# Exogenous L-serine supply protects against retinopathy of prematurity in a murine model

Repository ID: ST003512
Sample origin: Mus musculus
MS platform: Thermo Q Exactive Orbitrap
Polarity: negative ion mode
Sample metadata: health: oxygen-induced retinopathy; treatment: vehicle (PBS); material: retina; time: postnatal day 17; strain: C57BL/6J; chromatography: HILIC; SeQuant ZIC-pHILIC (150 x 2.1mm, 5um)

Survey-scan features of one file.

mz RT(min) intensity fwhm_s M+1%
178.933 22.14 2.6e6 22 1
326.850 22.14 9.6e5 22 3
366.843 22.14 7.3e5 18 4
432.814 22.14 5.4e5 17 4
139.974 22.14 2.8e5 31 -
156.951 22.14 2.5e5 21 -
448.788 22.16 1.7e5 22 9
260.879 22.18 1.2e6 27 3
182.930 22.18 8.0e5 38 -
382.817 22.18 1.7e5 25 -
138.940 22.20 1.5e6 33 -
194.907 22.22 1.3e5 21 -
222.884 22.24 2.5e5 33 2
236.860 22.28 2.6e5 20 2
145.097 22.44 1.0e6 23 5
153.111 22.49 1.1e5 22 -
114.935 22.58 1.6e5 8 -
95.979 22.62 1.2e5 24 -
131.081 22.67 1.7e5 20 4
173.103 22.69 5.7e5 22 5
183.111 22.71 2.2e5 22 -
114.935 22.92 1.6e5 16 -
114.935 23.03 1.6e5 15 -
114.935 23.26 1.6e5 37 -
114.935 23.96 1.5e5 14 -
114.935 24.16 1.5e5 104 -
114.935 26.17 1.4e5 40 -
114.935 26.56 1.2e5 8 -
124.006 26.91 1.3e5 5 -
114.935 27.13 1.2e5 35 -
